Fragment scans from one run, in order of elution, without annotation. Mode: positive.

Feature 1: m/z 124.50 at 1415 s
60.0430; 0.362 / 65.0376; 0.425 / 73.0659; 0.499 / 77.0351; 0.539 / 93.0560; 0.336 / 94.0625; 0.255 / 100.0795; 0.321 / 106.0671; 0.420 / 108.0799; 0.515 / 109.0076; 0.579 / 114.0935; 0.312 / 120.0508; 0.384 / 121.0821; 0.449 / 122.0947; 1.000

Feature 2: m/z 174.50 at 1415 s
59.0506; 0.131 / 73.0661; 0.109 / 89.0585; 0.213 / 102.0935; 0.272 / 109.0772; 0.088 / 135.1054; 0.164 / 144.0674; 0.101 / 149.0241; 0.173 / 152.1495; 0.139 / 156.0783; 0.105 / 158.0970; 0.249 / 158.1546; 1.000 / 172.0958; 0.074 / 172.1736; 0.074

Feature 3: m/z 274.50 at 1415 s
71.0835; 0.074 / 95.0803; 0.194 / 97.0675; 0.130 / 121.1055; 0.048 / 149.0256; 1.000 / 150.0284; 0.324 / 251.0491; 0.139 / 251.2102; 0.279

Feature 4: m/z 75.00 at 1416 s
53.0438; 0.090 / 56.0146; 0.055 / 58.0666; 0.056 / 59.0523; 0.057 / 60.0433; 1.000 / 61.0405; 0.077 / 69.0402; 0.164 / 70.0665; 0.031 / 72.0423; 0.042 / 72.0823; 0.146

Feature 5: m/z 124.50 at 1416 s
59.0490; 0.277 / 60.0442; 0.722 / 65.0397; 0.316 / 72.0798; 0.459 / 73.0657; 0.385 / 77.0404; 0.476 / 93.0720; 0.288 / 100.0749; 0.510 / 107.0735; 0.467 / 108.0815; 1.000 / 109.0155; 0.374 / 109.0727; 0.469 / 120.0782; 0.328 / 122.0958; 0.699

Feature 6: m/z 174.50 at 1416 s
53.0361; 0.091 / 73.0640; 0.080 / 79.0511; 0.102 / 91.0534; 0.080 / 102.0910; 0.180 / 135.1077; 0.218 / 143.0778; 0.099 / 149.0209; 0.152 / 156.0575; 0.078 / 158.0954; 0.078 / 158.1527; 1.000 / 169.0842; 0.081 / 170.0956; 0.081 / 172.0957; 0.123

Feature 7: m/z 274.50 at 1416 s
81.0711; 0.060 / 95.0883; 0.043 / 121.0965; 0.145 / 149.0252; 1.000 / 205.0897; 0.286 / 251.2041; 0.209 / 262.2205; 0.143 / 263.2343; 0.216

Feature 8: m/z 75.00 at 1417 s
53.0408; 0.023 / 56.0467; 0.035 / 58.0339; 0.036 / 59.0489; 0.229 / 60.0442; 1.000 / 70.0644; 0.118 / 72.0793; 0.119

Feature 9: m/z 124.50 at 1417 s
55.0522; 0.291 / 59.0434; 0.363 / 60.0464; 0.611 / 67.0453; 1.000 / 72.0828; 0.601 / 73.0626; 0.436 / 93.0560; 0.494 / 96.0838; 0.306 / 106.0676; 0.322 / 108.0845; 0.979 / 109.0126; 0.407 / 109.0780; 0.863 / 110.0704; 0.655 / 122.0947; 0.872

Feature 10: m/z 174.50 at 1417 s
67.0529; 0.124 / 81.0627; 0.121 / 102.0899; 0.169 / 131.0623; 0.115 / 135.1055; 0.236 / 149.0188; 0.164 / 150.0268; 0.124 / 150.1290; 0.164 / 152.1446; 0.125 / 158.1516; 1.000 / 159.1636; 0.127 / 163.0387; 0.129 / 163.1146; 0.128 / 164.0719; 0.129

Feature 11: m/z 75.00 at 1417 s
53.0364; 0.123 / 59.0585; 0.130 / 60.0428; 1.000 / 69.0470; 0.035 / 70.0646; 0.035 / 72.0424; 0.072

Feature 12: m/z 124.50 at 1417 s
60.0429; 0.292 / 66.0423; 0.425 / 67.0417; 0.431 / 77.0375; 0.693 / 78.0328; 0.364 / 80.0488; 0.505 / 89.0604; 0.282 / 93.0582; 0.399 / 106.0633; 0.350 / 108.0781; 0.705 / 114.0877; 0.362 / 115.0586; 0.321 / 120.0800; 0.491 / 122.0948; 1.000

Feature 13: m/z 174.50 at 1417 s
57.0691; 0.093 / 69.0728; 0.077 / 73.0643; 0.132 / 93.0599; 0.119 / 102.0869; 0.110 / 106.0661; 0.096 / 114.0881; 0.066 / 120.0848; 0.135 / 128.0549; 0.140 / 135.1059; 0.108 / 149.0272; 0.153 / 158.1522; 1.000 / 159.1543; 0.177 / 170.0932; 0.121

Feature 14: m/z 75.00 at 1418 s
51.0219; 0.033 / 58.0280; 0.036 / 59.0529; 0.182 / 60.0435; 1.000 / 63.9961; 0.038 / 69.0470; 0.039 / 70.0623; 0.039 / 72.0413; 0.119

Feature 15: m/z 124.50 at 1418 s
60.0447; 0.537 / 65.0403; 0.377 / 72.0799; 0.341 / 73.0667; 0.344 / 77.0401; 0.234 / 100.0747; 0.178 / 102.0904; 0.203 / 107.0718; 0.231 / 108.0820; 1.000 / 109.0111; 0.373 / 110.0610; 0.211 / 114.0895; 0.263 / 121.0837; 0.221 / 122.0964; 0.915

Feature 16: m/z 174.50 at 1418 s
55.0529; 0.096 / 57.0708; 0.096 / 73.0631; 0.201 / 102.0879; 0.129 / 120.0468; 0.187 / 135.1157; 0.148 / 149.0282; 0.130 / 150.1153; 0.209 / 153.1366; 0.211 / 157.0921; 0.160 / 158.1526; 1.000 / 163.0362; 0.217 / 163.1418; 0.109 / 170.0992; 0.335

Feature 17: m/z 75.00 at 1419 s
51.0238; 0.026 / 53.0382; 0.040 / 55.0516; 0.054 / 59.0571; 0.339 / 60.0433; 1.000 / 60.0788; 0.029 / 65.0350; 0.029 / 69.0437; 0.105 / 70.0641; 0.122 / 72.0810; 0.123

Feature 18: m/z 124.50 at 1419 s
59.0493; 0.277 / 60.0440; 0.385 / 65.0404; 0.236 / 67.0410; 0.294 / 72.0809; 0.711 / 73.0629; 0.291 / 77.0413; 0.257 / 106.0665; 0.209 / 107.0744; 0.187 / 108.0791; 0.844 / 109.0110; 0.189 / 109.0806; 0.421 / 114.0872; 0.288 / 122.0959; 1.000

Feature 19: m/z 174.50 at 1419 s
57.0690; 0.100 / 81.0728; 0.108 / 102.0941; 0.098 / 149.0182; 0.264 / 152.1419; 0.179 / 156.0815; 0.135 / 158.1039; 0.137 / 158.1567; 1.000 / 159.1606; 0.121 / 167.0646; 0.062 / 170.0905; 0.344 / 171.1496; 0.094 / 172.1164; 0.094 / 172.1720; 0.094

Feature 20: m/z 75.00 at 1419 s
53.0386; 0.028 / 59.0467; 0.118 / 60.0445; 1.000 / 69.0387; 0.127 / 70.0661; 0.113

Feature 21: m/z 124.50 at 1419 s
58.0282; 0.163 / 60.0432; 0.184 / 72.0817; 0.181 / 73.0660; 0.590 / 93.0584; 0.319 / 106.0662; 0.195 / 107.0734; 0.195 / 108.0838; 0.838 / 109.0162; 0.148 / 109.0685; 0.148 / 114.0930; 0.201 / 121.0903; 0.521 / 122.0711; 0.156 / 122.0988; 1.000

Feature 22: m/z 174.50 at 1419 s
57.0679; 0.040 / 73.0593; 0.090 / 102.0926; 0.160 / 131.0832; 0.242 / 133.0273; 0.122 / 135.1030; 0.093 / 149.0250; 0.195 / 150.0250; 0.129 / 150.1202; 0.065 / 152.1409; 0.197 / 158.0980; 0.332 / 158.1515; 1.000 / 159.1563; 0.200 / 163.0387; 0.202

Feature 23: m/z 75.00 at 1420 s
52.0284; 0.182 / 53.0364; 0.105 / 59.0515; 0.182 / 60.0450; 1.000 / 60.0788; 0.029 / 69.0464; 0.045 / 70.0644; 0.090 / 72.0437; 0.138 / 72.0817; 0.046

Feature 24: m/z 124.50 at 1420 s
59.0482; 0.091 / 60.0433; 0.335 / 65.0378; 0.189 / 67.0432; 0.192 / 72.0823; 0.634 / 73.0643; 0.912 / 77.0360; 0.414 / 91.0502; 0.224 / 106.0656; 0.322 / 108.0804; 0.366 / 109.0741; 0.492 / 122.0955; 1.000

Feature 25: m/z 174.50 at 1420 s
57.0700; 0.029 / 69.0304; 0.032 / 93.0651; 0.074 / 107.0806; 0.040 / 117.0482; 0.166 / 121.0932; 0.127 / 135.0973; 0.089 / 149.0199; 0.234 / 149.1147; 0.141 / 150.1253; 0.094 / 158.1516; 1.000 / 159.1541; 0.292 / 162.1256; 0.098

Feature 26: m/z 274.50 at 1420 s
57.0722; 0.040 / 123.1124; 0.174 / 141.0510; 0.124 / 149.0220; 1.000 / 159.1135; 0.066 / 235.1992; 0.080

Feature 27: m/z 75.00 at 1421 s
52.0304; 0.048 / 53.0047; 0.049 / 53.0371; 0.049 / 55.0526; 0.025 / 58.0648; 0.064 / 59.0358; 0.026 / 59.0497; 0.182 / 60.0431; 1.000 / 61.0371; 0.027 / 65.0361; 0.054 / 69.0424; 0.111 / 70.0656; 0.084 / 72.0416; 0.057 / 72.0779; 0.171

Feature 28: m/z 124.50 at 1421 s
60.0456; 0.446 / 72.0808; 0.595 / 73.0644; 0.421 / 77.0362; 0.215 / 78.0422; 0.361 / 79.0535; 0.363 / 100.0750; 0.247 / 106.0645; 0.595 / 108.0778; 0.983 / 114.0938; 0.659 / 115.0855; 0.175 / 120.0743; 0.447 / 121.0761; 0.449 / 122.0936; 1.000

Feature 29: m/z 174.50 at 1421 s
55.0495; 0.053 / 57.0695; 0.054 / 93.0664; 0.104 / 115.0522; 0.154 / 130.0648; 0.204 / 133.0957; 0.083 / 151.1062; 0.333 / 156.0801; 0.089 / 158.0962; 0.135 / 158.1520; 1.000 / 159.1594; 0.181 / 163.0351; 0.138 / 164.1277; 0.092 / 172.0922; 0.355

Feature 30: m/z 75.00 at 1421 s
51.0233; 0.077 / 53.0411; 0.119 / 58.0268; 0.055 / 59.0540; 0.127 / 60.0442; 1.000 / 61.0427; 0.113 / 70.0647; 0.093

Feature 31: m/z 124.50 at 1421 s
59.0471; 0.436 / 60.0425; 0.608 / 65.0358; 0.422 / 72.0795; 1.000 / 77.0365; 0.881 / 89.0576; 0.408 / 93.0553; 0.336 / 100.0773; 0.435 / 106.0665; 0.582 / 107.0718; 0.540 / 108.0812; 0.813 / 109.0878; 0.813 / 120.0829; 0.524 / 122.0937; 0.433

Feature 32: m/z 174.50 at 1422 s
88.0198; 0.034 / 93.0564; 0.242 / 95.0842; 0.070 / 102.0870; 0.109 / 106.0734; 0.148 / 123.0819; 0.159 / 133.0966; 0.124 / 135.1057; 0.125 / 156.0804; 0.224 / 157.0770; 0.090 / 158.1539; 1.000 / 159.0870; 0.090 / 159.1529; 0.249 / 165.1409; 0.138

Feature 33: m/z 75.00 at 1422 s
52.0284; 0.053 / 53.0383; 0.067 / 60.0428; 1.000 / 61.0390; 0.043 / 65.0362; 0.059 / 72.0460; 0.093 / 72.0818; 0.047

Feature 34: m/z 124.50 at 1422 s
51.0241; 0.258 / 60.0426; 0.253 / 65.0393; 0.379 / 69.0317; 0.299 / 72.0808; 0.154 / 77.0402; 0.381 / 78.0403; 0.223 / 79.0548; 0.420 / 91.0592; 0.345 / 100.0754; 0.363 / 106.0643; 0.522 / 107.0754; 0.672 / 108.0859; 0.673 / 122.0953; 1.000

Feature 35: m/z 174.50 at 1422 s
57.0669; 0.043 / 102.0891; 0.087 / 107.0910; 0.059 / 132.0812; 0.066 / 135.1036; 0.284 / 151.1169; 0.070 / 152.1446; 0.106 / 153.1199; 0.071 / 158.0946; 0.309 / 158.1542; 1.000 / 159.1560; 0.145 / 163.0424; 0.219 / 170.0945; 0.226 / 172.1054; 0.038

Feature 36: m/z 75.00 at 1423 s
53.0360; 0.089 / 57.0317; 0.031 / 58.0278; 0.031 / 60.0456; 1.000 / 60.0811; 0.031 / 70.0650; 0.051 / 72.0434; 0.138 / 72.0825; 0.138

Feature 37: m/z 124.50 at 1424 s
60.0467; 0.644 / 65.0389; 0.166 / 69.0681; 0.173 / 72.0793; 1.000 / 73.0659; 0.563 / 80.0461; 0.553 / 93.0574; 0.302 / 106.0610; 0.285 / 107.0705; 0.498 / 108.0817; 0.505 / 109.0766; 0.574 / 120.0434; 0.376 / 121.0906; 0.343 / 122.0950; 0.613

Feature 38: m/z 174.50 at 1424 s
55.0569; 0.033 / 73.0630; 0.037 / 91.0538; 0.125 / 93.0542; 0.320 / 102.0927; 0.044 / 121.0917; 0.241 / 149.0187; 0.296 / 150.0389; 0.269 / 150.1323; 0.107 / 158.1525; 1.000

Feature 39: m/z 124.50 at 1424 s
51.0230; 0.408 / 60.0446; 0.331 / 65.0372; 0.424 / 73.0661; 0.650 / 77.0369; 0.459 / 79.0509; 0.381 / 91.0549; 0.453 / 93.0537; 0.323 / 100.0731; 0.378 / 106.0621; 0.439 / 108.0802; 0.937 / 109.0084; 0.748 / 109.0774; 0.795 / 122.0976; 1.000

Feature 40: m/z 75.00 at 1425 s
53.0397; 0.340 / 60.0439; 1.000 / 69.0446; 0.064 / 70.0647; 0.392 / 72.0794; 0.165

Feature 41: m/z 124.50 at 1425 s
59.0489; 0.406 / 60.0415; 0.495 / 65.0365; 0.386 / 72.0795; 0.720 / 73.0624; 1.000 / 79.0486; 0.376 / 91.0504; 0.302 / 100.0734; 0.267 / 106.0638; 0.435 / 108.0782; 0.662 / 109.0094; 0.443 / 109.0760; 0.832 / 121.0880; 0.349 / 122.0949; 0.765

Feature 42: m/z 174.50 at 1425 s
57.0712; 0.082 / 73.0666; 0.185 / 102.0899; 0.164 / 119.0630; 0.178 / 135.0926; 0.189 / 135.1205; 0.126 / 143.0710; 0.130 / 149.0270; 0.132 / 152.1446; 0.067 / 158.1510; 1.000 / 159.1561; 0.344 / 162.1277; 0.069 / 170.0864; 0.708 / 172.0982; 0.430

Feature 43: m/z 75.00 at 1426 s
53.0346; 0.041 / 55.0527; 0.042 / 59.0522; 0.130 / 59.0663; 0.087 / 60.0433; 1.000 / 61.0372; 0.132 / 65.0373; 0.045 / 72.0429; 0.143

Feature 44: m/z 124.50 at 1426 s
59.0471; 0.423 / 65.0342; 0.333 / 72.0772; 0.586 / 73.0642; 0.469 / 77.0378; 0.522 / 106.0634; 0.376 / 107.0728; 0.283 / 108.0748; 1.000 / 109.0094; 0.719 / 109.0862; 0.285 / 111.0821; 0.480 / 120.0512; 0.299 / 121.0871; 0.301 / 122.0935; 0.962

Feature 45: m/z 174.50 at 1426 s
57.0703; 0.078 / 70.0681; 0.043 / 73.0642; 0.088 / 102.0878; 0.078 / 121.0886; 0.256 / 135.1106; 0.060 / 149.0252; 0.032 / 150.0925; 0.095 / 156.0827; 0.049 / 158.1535; 1.000 / 159.1664; 0.196 / 171.0995; 0.153 / 172.1035; 0.068

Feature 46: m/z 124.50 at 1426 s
60.0457; 0.335 / 65.0364; 0.349 / 67.0444; 0.432 / 72.0806; 0.395 / 73.0642; 0.171 / 73.0823; 0.169 / 77.0370; 0.205 / 78.0410; 0.411 / 91.0517; 0.126 / 100.0766; 0.200 / 107.0734; 0.341 / 108.0807; 1.000 / 114.0909; 0.285 / 122.0954; 0.516

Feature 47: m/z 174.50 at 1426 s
73.0657; 0.106 / 102.0941; 0.203 / 134.0980; 0.116 / 135.1080; 0.175 / 147.0972; 0.182 / 149.0296; 0.184 / 150.1393; 0.123 / 152.1494; 0.433 / 158.0945; 0.126 / 158.1524; 1.000 / 159.1625; 0.190 / 161.0881; 0.255 / 164.1478; 0.064 / 171.1082; 0.262

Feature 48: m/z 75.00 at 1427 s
51.0239; 0.084 / 53.0376; 0.057 / 55.0537; 0.058 / 56.0457; 0.088 / 59.0482; 0.274 / 60.0430; 1.000 / 60.0784; 0.046 / 67.0409; 0.032 / 69.0410; 0.065 / 69.0574; 0.065 / 70.0676; 0.262 / 72.0784; 0.050

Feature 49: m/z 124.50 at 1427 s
60.0457; 0.748 / 65.0398; 0.639 / 72.0796; 0.914 / 73.0645; 0.338 / 77.0384; 0.397 / 93.0583; 0.325 / 106.0671; 0.875 / 108.0795; 0.944 / 109.0114; 0.885 / 109.0782; 0.352 / 110.0592; 0.944 / 113.1095; 0.478 / 121.0979; 0.495 / 122.1008; 1.000

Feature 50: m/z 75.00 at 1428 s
52.0294; 0.098 / 53.0393; 0.116 / 59.0512; 0.283 / 60.0436; 1.000 / 61.0482; 0.106 / 72.0453; 0.038

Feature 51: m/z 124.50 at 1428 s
59.0461; 0.273 / 65.0407; 0.231 / 72.0783; 0.224 / 73.0659; 0.225 / 77.0397; 0.251 / 81.0728; 0.171 / 92.0529; 0.227 / 106.0664; 0.270 / 108.0785; 0.568 / 109.0788; 0.198 / 114.0932; 0.152 / 118.0603; 0.309 / 120.0806; 0.208 / 122.0963; 1.000

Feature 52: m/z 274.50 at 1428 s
67.0498; 0.224 / 81.0685; 0.082 / 83.0853; 0.055 / 95.0868; 0.178 / 109.0995; 0.252 / 149.0245; 1.000 / 205.0850; 0.434

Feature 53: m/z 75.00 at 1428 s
52.0304; 0.074 / 53.0402; 0.187 / 59.0543; 0.118 / 60.0448; 1.000 / 70.0670; 0.129 / 72.0453; 0.130 / 72.0813; 0.043

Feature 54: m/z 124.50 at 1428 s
55.0547; 0.183 / 60.0428; 0.126 / 65.0379; 0.197 / 72.0810; 0.278 / 77.0370; 0.214 / 78.0273; 0.144 / 92.0456; 0.511 / 93.0566; 0.475 / 103.0515; 0.125 / 107.0705; 0.169 / 108.0774; 0.599 / 109.0051; 0.170 / 109.0759; 0.766 / 122.0918; 1.000

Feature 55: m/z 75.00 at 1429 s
52.0293; 0.301 / 59.0488; 0.240 / 59.0590; 0.106 / 60.0439; 1.000 / 69.0422; 0.057 / 70.0675; 0.462

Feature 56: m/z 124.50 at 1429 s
60.0446; 0.396 / 72.0807; 0.575 / 73.0624; 0.485 / 77.0387; 0.548 / 89.0589; 0.318 / 92.0472; 0.434 / 93.0589; 0.433 / 100.0807; 0.450 / 106.0650; 0.525 / 108.0562; 0.350 / 108.0786; 1.000 / 109.0063; 0.296 / 116.0649; 0.363 / 122.0995; 0.999

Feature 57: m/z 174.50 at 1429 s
55.0523; 0.059 / 73.0683; 0.068 / 102.0927; 0.053 / 107.0734; 0.109 / 108.0753; 0.109 / 135.1073; 0.305 / 152.1433; 0.294 / 158.0935; 0.100 / 158.1537; 1.000 / 159.1599; 0.066 / 163.1264; 0.270

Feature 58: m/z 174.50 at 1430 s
59.0518; 0.059 / 69.0704; 0.042 / 73.0654; 0.043 / 81.0665; 0.046 / 102.0927; 0.154 / 120.0828; 0.084 / 135.1041; 0.118 / 149.0253; 0.062 / 152.1394; 0.251 / 155.0886; 0.190 / 155.1449; 0.190 / 158.0928; 0.064 / 158.1530; 1.000 / 163.0375; 0.295

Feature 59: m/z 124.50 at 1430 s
55.0517; 0.178 / 59.0509; 0.417 / 60.0428; 0.464 / 65.0379; 0.341 / 72.0828; 0.668 / 73.0637; 0.206 / 93.0679; 0.808 / 100.0779; 0.784 / 106.0657; 0.498 / 107.0749; 0.124 / 108.0724; 0.498 / 109.0127; 0.378 / 120.0822; 0.131 / 122.0960; 1.000

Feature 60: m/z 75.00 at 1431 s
53.0371; 0.101 / 58.0295; 0.079 / 60.0442; 1.000 / 61.0399; 0.432 / 65.0395; 0.056 / 69.0393; 0.087 / 72.0417; 0.117 / 72.0764; 0.059 / 73.0496; 0.118

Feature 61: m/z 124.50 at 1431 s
60.0439; 0.221 / 65.0374; 0.249 / 66.0421; 0.167 / 71.0526; 0.173 / 72.0820; 0.307 / 73.0622; 0.220 / 92.0515; 0.197 / 106.0666; 0.211 / 108.0757; 0.457 / 109.0091; 0.376 / 114.0908; 0.166 / 119.0736; 0.224 / 120.0805; 0.340 / 122.0972; 1.000

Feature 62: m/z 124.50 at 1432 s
55.0547; 0.067 / 60.0447; 0.355 / 65.0366; 0.220 / 72.0824; 0.388 / 77.0387; 0.080 / 92.0488; 0.349 / 108.0813; 1.000 / 109.0095; 0.095 / 110.0766; 0.095 / 120.0790; 0.100 / 122.0934; 0.810

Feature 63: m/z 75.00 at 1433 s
53.0382; 0.042 / 53.0469; 0.127 / 59.0600; 0.313 / 60.0438; 1.000 / 61.0338; 0.091 / 65.0383; 0.094 / 72.0453; 0.149

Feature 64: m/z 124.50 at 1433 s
51.0208; 0.117 / 60.0434; 0.353 / 65.0395; 0.199 / 72.0831; 0.351 / 73.0634; 0.177 / 77.0380; 0.216 / 100.0722; 0.329 / 102.0840; 0.249 / 107.0646; 0.170 / 108.0820; 0.129 / 109.0070; 0.774 / 109.0876; 0.343 / 111.0775; 0.260 / 122.0938; 1.000

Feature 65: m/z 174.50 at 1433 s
55.0528; 0.114 / 57.0696; 0.029 / 73.0617; 0.043 / 117.0574; 0.110 / 130.0632; 0.058 / 149.0215; 0.094 / 158.1518; 1.000 / 160.0787; 0.129 / 164.1350; 0.065 / 168.0736; 0.066 / 170.0825; 0.166

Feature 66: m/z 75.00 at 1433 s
53.0386; 0.035 / 58.0257; 0.036 / 59.0586; 0.111 / 60.0447; 1.000 / 69.0447; 0.121 / 70.0656; 0.079

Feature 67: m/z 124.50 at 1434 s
65.0392; 0.707 / 72.0796; 0.610 / 77.0374; 0.556 / 92.0528; 0.456 / 93.0568; 0.462 / 94.0649; 0.307 / 106.0694; 0.652 / 107.0674; 0.819 / 108.0804; 0.331 / 109.0741; 1.000 / 120.0789; 0.521 / 121.0798; 0.523 / 122.0585; 0.525 / 122.0990; 0.529

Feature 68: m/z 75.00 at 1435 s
59.0460; 0.056 / 60.0441; 1.000 / 61.0514; 0.284 / 72.0447; 0.162 / 72.0812; 0.040

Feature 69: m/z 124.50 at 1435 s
59.0478; 0.370 / 60.0452; 1.000 / 70.0657; 0.268 / 72.0799; 0.961 / 73.0650; 0.553 / 77.0387; 0.422 / 78.0360; 0.142 / 80.0537; 0.574 / 93.0591; 0.464 / 108.0767; 0.337 / 109.0119; 0.253 / 110.0619; 0.168 / 122.0999; 0.708

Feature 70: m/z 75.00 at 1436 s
53.0397; 0.108 / 59.0587; 0.038 / 60.0428; 1.000

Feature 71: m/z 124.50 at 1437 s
51.0248; 0.166 / 53.0345; 0.084 / 59.0489; 0.178 / 60.0432; 0.587 / 65.0414; 0.141 / 72.0786; 0.394 / 73.0661; 1.000 / 74.0586; 0.299 / 78.0348; 0.409 / 81.0728; 0.209 / 108.0797; 0.667 / 122.0977; 0.387

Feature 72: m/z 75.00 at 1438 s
58.0257; 0.053 / 60.0453; 1.000

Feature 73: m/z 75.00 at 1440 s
51.0259; 0.037 / 53.0387; 0.038 / 55.0517; 0.077 / 60.0426; 1.000

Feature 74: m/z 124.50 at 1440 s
57.0680; 0.057 / 60.0439; 0.058 / 65.0362; 0.182 / 72.0772; 0.225 / 73.0635; 0.097 / 77.0332; 0.429 / 93.0579; 0.109 / 100.0738; 0.224 / 106.0624; 0.231 / 107.0662; 0.232 / 108.0783; 0.550 / 110.0620; 0.078 / 114.0910; 0.320 / 122.0930; 1.000

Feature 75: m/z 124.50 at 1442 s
53.0372; 0.346 / 58.0655; 0.241 / 59.0489; 0.243 / 60.0449; 0.497 / 70.0610; 0.265 / 73.0631; 0.888 / 77.0396; 0.488 / 78.0348; 0.560 / 91.0530; 0.151 / 93.0611; 0.458 / 100.0779; 0.317 / 107.0720; 0.164 / 108.0825; 1.000 / 122.0931; 0.969

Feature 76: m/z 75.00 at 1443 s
59.0613; 0.065 / 60.0450; 1.000 / 61.0411; 0.174 / 69.0504; 0.092

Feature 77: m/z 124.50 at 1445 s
53.0387; 0.059 / 60.0419; 0.350 / 65.0367; 0.197 / 70.0634; 0.136 / 72.0779; 0.314 / 77.0400; 0.143 / 80.0550; 0.219 / 86.0647; 0.229 / 106.0635; 0.336 / 107.0726; 0.128 / 108.0828; 0.556 / 114.0865; 0.087 / 121.0902; 0.269 / 122.0947; 1.000

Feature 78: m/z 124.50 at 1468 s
53.0366; 0.141 / 73.0649; 0.250 / 93.0530; 0.564 / 106.0690; 0.199 / 107.0764; 1.000 / 122.0904; 0.968

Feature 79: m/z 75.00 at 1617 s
53.0386; 0.053 / 58.0310; 0.040 / 58.0655; 0.020 / 59.0506; 0.310 / 60.0428; 1.000 / 60.0772; 0.033 / 61.0363; 0.166 / 69.0396; 0.044 / 70.0652; 0.067

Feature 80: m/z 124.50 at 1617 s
59.0514; 0.152 / 60.0447; 0.338 / 66.0409; 0.171 / 77.0397; 0.151 / 79.0542; 0.199 / 80.0496; 0.183 / 93.0703; 0.184 / 107.0715; 0.178 / 108.0797; 0.404 / 109.0785; 0.160 / 110.0859; 0.241 / 120.0812; 0.161 / 121.0889; 0.189 / 122.0971; 1.000

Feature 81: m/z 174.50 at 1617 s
107.0725; 0.130 / 117.0610; 0.094 / 149.0199; 0.149 / 152.1426; 0.218 / 157.0856; 0.199 / 158.1536; 1.000 / 159.1550; 0.165 / 162.1231; 0.100 / 163.1442; 0.166 / 164.0373; 0.121 / 164.1379; 0.106 / 170.0954; 0.128 / 171.1028; 0.129 / 172.1066; 0.149

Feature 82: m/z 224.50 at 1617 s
145.0999; 0.424 / 149.0237; 1.000 / 149.1027; 0.483 / 163.1522; 0.483 / 165.1660; 0.452 / 177.0524; 0.409 / 188.1402; 0.547 / 203.1893; 0.376 / 205.1575; 0.538 / 206.1548; 0.379 / 207.1749; 0.571 / 217.0963; 0.392 / 220.1877; 0.457 / 221.1427; 0.392

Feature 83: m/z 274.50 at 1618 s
67.0532; 0.094 / 81.0702; 0.096 / 95.0839; 0.105 / 107.0821; 0.119 / 121.0983; 0.099 / 147.1176; 0.101 / 149.0212; 1.000 / 150.0272; 0.111 / 205.0799; 0.106 / 245.2190; 0.103 / 255.2376; 0.092 / 256.2964; 0.245 / 263.2378; 0.174 / 270.2843; 0.122

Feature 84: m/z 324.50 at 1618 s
117.0787; 0.221 / 123.0764; 0.181 / 251.0179; 0.259 / 281.2528; 0.480 / 284.1716; 0.482 / 301.1476; 1.000 / 302.1491; 0.284 / 305.1637; 0.214 / 307.2122; 0.645 / 308.1784; 0.144 / 312.3774; 0.145 / 317.1151; 0.218 / 320.2993; 0.146 / 321.2073; 0.220

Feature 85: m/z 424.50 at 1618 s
119.0844; 0.045 / 135.1203; 0.096 / 165.0880; 0.106 / 217.1897; 0.121 / 281.0587; 0.207 / 297.2571; 0.071 / 385.3100; 0.122 / 403.3616; 0.790 / 405.3696; 1.000 / 406.3851; 0.415 / 415.3544; 0.127 / 421.3904; 0.253

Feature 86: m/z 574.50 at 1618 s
541.4576; 0.106 / 550.6370; 0.169 / 551.4716; 0.114 / 557.4521; 0.368 / 558.4622; 0.165 / 559.4744; 1.000 / 560.4776; 0.481 / 561.4039; 0.128 / 561.4882; 0.576 / 562.4051; 0.094 / 562.4930; 0.230 / 569.4285; 0.155 / 570.4136; 0.085 / 571.4357; 0.116

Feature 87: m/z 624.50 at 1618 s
339.2519; 0.087 / 600.4703; 0.093 / 601.4791; 0.177 / 609.4446; 0.110 / 610.1777; 0.098 / 612.1835; 0.074 / 613.4174; 0.117 / 615.4453; 0.300 / 616.4489; 0.167 / 617.4741; 0.611 / 618.4742; 0.284 / 619.4897; 1.000 / 620.4910; 0.416 / 621.4953; 0.126

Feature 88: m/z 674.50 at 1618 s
341.0157; 0.170 / 429.0923; 0.217 / 652.4628; 0.134 / 653.3629; 0.134 / 653.4196; 0.284 / 655.3988; 0.100 / 657.4448; 0.305 / 658.4412; 1.000 / 661.2870; 0.135 / 661.4814; 0.270 / 663.4700; 0.254 / 665.4517; 0.202 / 669.3992; 0.203 / 671.3864; 0.271

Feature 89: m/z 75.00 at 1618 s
53.0021; 0.083 / 53.0391; 0.077 / 56.0494; 0.066 / 58.0679; 0.077 / 59.0507; 0.588 / 60.0445; 1.000 / 60.0828; 0.038 / 61.0396; 0.356 / 65.0384; 0.073 / 67.0534; 0.048 / 69.0452; 0.486 / 70.0652; 0.258 / 72.0442; 0.041 / 72.0815; 0.043

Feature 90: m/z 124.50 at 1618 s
58.0638; 0.439 / 59.0484; 0.318 / 65.0376; 0.301 / 77.0371; 0.317 / 80.0477; 0.747 / 81.0555; 0.447 / 93.0565; 0.372 / 94.0622; 0.322 / 107.0614; 0.451 / 108.0724; 0.752 / 109.0712; 0.343 / 118.0833; 0.309 / 121.0773; 0.389 / 122.0934; 1.000

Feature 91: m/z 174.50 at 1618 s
91.0532; 0.158 / 93.0626; 0.149 / 105.0686; 0.159 / 107.0720; 0.158 / 120.0791; 0.166 / 121.0763; 0.181 / 133.0648; 0.187 / 135.0905; 0.368 / 149.0232; 0.284 / 158.0949; 0.198 / 158.1532; 1.000 / 161.1038; 0.209 / 162.1236; 0.314 / 163.1219; 0.229

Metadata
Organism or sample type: Homo sapiens
Mass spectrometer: TripleTOF 5600+
Study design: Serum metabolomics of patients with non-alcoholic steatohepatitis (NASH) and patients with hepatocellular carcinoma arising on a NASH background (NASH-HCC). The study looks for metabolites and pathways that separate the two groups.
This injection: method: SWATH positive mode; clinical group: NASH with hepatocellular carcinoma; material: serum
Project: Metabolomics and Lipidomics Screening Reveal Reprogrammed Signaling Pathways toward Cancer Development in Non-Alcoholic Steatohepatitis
